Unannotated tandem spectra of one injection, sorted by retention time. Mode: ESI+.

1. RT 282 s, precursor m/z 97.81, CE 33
54.97|3 69.01|2 69.96|1 97.87|100

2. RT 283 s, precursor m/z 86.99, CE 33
85.92|70 86.92|100

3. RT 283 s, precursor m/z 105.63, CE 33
59.84|4 73.01|2 76.93|1 86.87|3 87.91|7
88.94|2 105.89|100

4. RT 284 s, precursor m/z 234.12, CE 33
216.95|100

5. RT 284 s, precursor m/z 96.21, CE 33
95.01|49 95.87|100

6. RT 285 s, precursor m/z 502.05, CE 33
203.28|5 207.24|6 229.18|6 259.32|5 269.44|32
287.25|100 305.16|14 449.43|14 466.53|8 483.61|7
484.37|5

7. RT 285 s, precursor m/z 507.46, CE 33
203.10|16 309.33|9 327.36|100 328.42|17 329.43|27
330.36|5 460.31|14 461.50|12 489.44|19 490.36|5

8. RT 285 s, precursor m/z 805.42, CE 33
610.78|7 611.44|66 642.76|10 643.41|86 773.44|100

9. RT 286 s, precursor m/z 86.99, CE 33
68.92|1 86.97|100

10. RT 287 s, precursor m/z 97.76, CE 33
54.92|2 68.88|4 97.87|100

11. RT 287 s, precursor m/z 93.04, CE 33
60.87|8 92.92|100

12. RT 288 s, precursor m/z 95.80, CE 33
94.97|46 95.92|100

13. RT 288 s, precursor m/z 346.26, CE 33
155.16|27 172.94|88 195.17|11 212.98|77 257.22|4
275.19|72 293.19|100 310.54|10 311.16|58 327.22|4
328.14|8 328.99|8

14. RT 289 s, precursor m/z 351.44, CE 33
235.26|32 236.29|6 253.11|12 281.22|51 282.20|5
315.29|9 333.34|100 334.43|14

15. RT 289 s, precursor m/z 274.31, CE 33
87.99|9 102.01|9 106.00|12 230.18|5 256.29|100
257.29|24

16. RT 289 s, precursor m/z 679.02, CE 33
235.10|4 315.32|7 333.33|19 351.26|100 563.42|6
643.57|5 661.51|10

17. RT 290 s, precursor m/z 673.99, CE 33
246.50|18 347.40|48 349.33|35 351.25|41 352.35|27
391.48|40 407.80|20 427.32|17 445.40|18 480.60|30
482.45|20 493.57|61 501.09|23 511.49|100 512.56|30
513.61|42 525.46|48 527.44|69 528.49|61 529.55|49
530.45|18 599.38|28 605.52|30 623.17|20 625.25|24
627.82|18 629.58|47 637.49|48 640.48|20 641.61|33
642.79|63 643.65|19 645.64|23 655.41|51 656.51|30
657.27|27

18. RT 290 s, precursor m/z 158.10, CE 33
90.94|3 101.99|71 116.03|5 139.01|3 158.11|100

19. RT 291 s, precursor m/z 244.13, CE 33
226.22|100

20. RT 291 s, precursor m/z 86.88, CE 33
85.82|70 86.88|100

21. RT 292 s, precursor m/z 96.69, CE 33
95.93|100 96.90|47

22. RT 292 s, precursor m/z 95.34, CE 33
62.95|100 66.81|95 67.99|65

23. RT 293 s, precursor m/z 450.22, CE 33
415.43|100 433.06|16

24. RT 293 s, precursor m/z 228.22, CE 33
95.03|4 109.00|4 151.12|4 158.96|5 175.07|56
193.07|100 210.16|40 211.07|79

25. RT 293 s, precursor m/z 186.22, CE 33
56.88|69 70.86|100 84.96|60 98.85|11 110.03|22
112.91|8 123.08|4 151.05|7 153.02|13 153.93|7
157.02|6 166.98|44 167.93|26 169.08|71

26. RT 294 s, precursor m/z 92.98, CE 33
60.91|6 74.00|1 74.79|1 92.92|100

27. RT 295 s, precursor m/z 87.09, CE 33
69.02|1 86.80|100

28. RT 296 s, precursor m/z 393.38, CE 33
361.36|100 362.36|18

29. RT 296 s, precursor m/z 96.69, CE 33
67.95|1 68.88|1 79.05|1 96.82|100

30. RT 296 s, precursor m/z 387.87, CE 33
126.92|5 185.09|8 199.11|8 233.20|5 237.27|4
241.09|21 242.06|8 263.07|11 269.22|33 270.36|15
281.17|10 287.19|30 288.07|6 313.31|8 341.25|13
349.30|7 351.32|36 352.27|9 355.40|9 356.45|8
368.59|13 369.30|100 370.21|60 371.39|18

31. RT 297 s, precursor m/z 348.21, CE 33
172.93|4 195.19|15 213.01|100 295.33|18 313.24|11

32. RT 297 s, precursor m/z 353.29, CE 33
235.08|34 253.19|6 317.39|11 324.71|9 325.31|15
326.28|7 335.34|100 336.44|21

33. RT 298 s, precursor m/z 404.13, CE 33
387.14|100

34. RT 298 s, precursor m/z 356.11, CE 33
149.19|6 161.03|9 176.74|5 179.13|9 185.11|8
195.05|22 197.06|100 219.13|35 220.10|8 225.04|5
227.00|6 241.22|6 243.27|5 263.15|6 267.21|15
281.34|6 285.11|8 286.89|7 289.09|14 293.24|31
303.52|6 309.10|17 310.20|20 311.19|36 319.18|10
320.22|100 321.35|33 323.22|13 325.36|11 326.42|6
327.31|54 328.38|22 329.42|5 337.38|80 338.33|71
339.23|21

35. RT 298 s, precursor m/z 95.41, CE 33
94.05|15 95.02|100

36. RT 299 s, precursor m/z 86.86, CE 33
85.85|65 86.88|100

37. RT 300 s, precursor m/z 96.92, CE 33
54.99|1 96.84|100

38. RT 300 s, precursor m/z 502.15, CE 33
259.34|5 269.28|28 287.20|48 305.18|100 339.28|5
361.29|6 431.44|5 433.11|5 449.21|18 455.18|11
456.24|5 465.57|5 466.65|5 467.46|19 469.40|6
470.53|4 483.28|18 484.20|13 485.29|7

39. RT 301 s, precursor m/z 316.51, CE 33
106.08|78 245.31|5 251.19|4 256.27|15 280.33|49
281.28|13 297.25|7 298.39|100 299.40|23

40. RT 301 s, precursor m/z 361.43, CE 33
219.04|100 220.14|12 315.20|5 343.25|79 344.29|20

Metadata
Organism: Nicotiana tabacum
Material: leaf
Strain: White Burley
Method: LC-MS positive ion mode, Thermo LTQ
Data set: M-CMV infected Nicotiana tabacum
Repository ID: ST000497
